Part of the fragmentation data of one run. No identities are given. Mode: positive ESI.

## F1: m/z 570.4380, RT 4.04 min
m/z (Th)	177.0903	245.2206	263.2355	281.2401	371.2149	385.2047	471.3004	489.4675	507.4768	517.4609	535.4464	535.4761	553.4828	570.4344
height	318	39	29	33	53	69	29	140	28	117	37	91	189	999

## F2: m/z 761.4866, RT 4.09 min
m/z (Th)	179.1065	203.1430	219.1741	614.1815	616.1772	688.3940	701.4021	744.4617	761.4806
height	26	12	612	56	112	23	24	81	999

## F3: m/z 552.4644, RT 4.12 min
m/z (Th)	74.0983	88.1123	100.1133	104.1098	184.0701	385.2717	453.3470	461.3603	479.3574	492.2778	499.4585	517.4566	535.4757	552.4608
height	218	70	28	29	101	55	119	40	92	41	167	372	195	999

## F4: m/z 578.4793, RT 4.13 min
m/z (Th)	100.1129	153.0535	293.2119	307.2256	321.2419	335.2544	391.3201	419.3518	461.3618	479.3721	525.4655	543.4790	561.4858	578.4773
height	75	38	36	28	34	32	54	203	124	937	29	116	368	999

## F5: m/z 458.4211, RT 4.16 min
m/z (Th)	59.0615	88.0775	88.1127	100.1094	375.2078	398.3000	399.2488	416.3549	423.3724	441.2632	441.3216	441.3670	441.4064	458.4250
height	79	424	999	147	128	176	66	135	159	208	208	93	154	677

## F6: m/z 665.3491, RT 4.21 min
m/z (Th)	119.0848	133.0644	235.1512	237.1633	279.1234	411.1824	429.1851	441.1869	531.2842	545.2474	566.4082	603.4391	620.3147	665.3501
height	122	107	55	184	55	91	48	39	36	65	70	51	43	999

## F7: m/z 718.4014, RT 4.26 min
m/z (Th)	100.1122	184.0732	185.0786	463.3228	464.3318	614.1941	616.1744	617.1739	618.1905	619.1606	619.1915	700.5312	701.2321	718.3988
height	146	154	34	78	39	16	128	90	44	25	76	17	17	999

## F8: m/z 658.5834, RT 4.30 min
m/z (Th)	100.1118	459.2782	473.2758	597.2948	597.4052	598.4261	598.4581	599.3956	599.4357	617.1779	640.4780	641.4550	641.4789	641.5054
height	999	103	63	71	71	855	47	94	153	119	97	49	203	73

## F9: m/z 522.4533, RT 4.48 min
m/z (Th)	88.0771	88.1126	100.1108	132.1366	184.0710	295.1970	337.2372	351.2491	356.2415	365.2765	379.2853	435.3444	445.3643	487.3767
height	169	656	67	230	119	78	53	74	75	99	91	999	113	88

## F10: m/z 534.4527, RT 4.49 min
m/z (Th)	100.1126	153.0541	281.1724	295.1886	309.2038	337.2361	351.2538	365.2618	397.0458	417.3341	433.1578	435.3463	439.1279	534.4501
height	285	39	36	37	43	57	44	33	61	48	68	832	97	999

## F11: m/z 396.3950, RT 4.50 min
m/z (Th)	59.0629	100.1105	253.1242	295.1886	309.2350	343.3002	379.2617	379.2894	379.3470	396.3936
height	999	56	27	37	68	24	25	33	25	808

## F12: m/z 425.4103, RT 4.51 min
m/z (Th)	88.0762	88.1137	100.1142	133.0845	208.1772	209.1754	211.1458	240.1538	308.2579	325.2740	326.2688	326.2876	342.2432	425.4106
height	999	880	66	76	184	95	48	254	144	237	59	252	121	697

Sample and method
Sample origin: Homo sapiens
Study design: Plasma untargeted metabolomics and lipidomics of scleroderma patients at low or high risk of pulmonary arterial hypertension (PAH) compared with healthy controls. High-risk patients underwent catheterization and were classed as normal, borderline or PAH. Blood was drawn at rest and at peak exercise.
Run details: material: plasma; treatment: peak exercise; clinical group: scleroderma, low risk of PAH; method: reversed-phase LC-MS, positive mode, QTOF
Study: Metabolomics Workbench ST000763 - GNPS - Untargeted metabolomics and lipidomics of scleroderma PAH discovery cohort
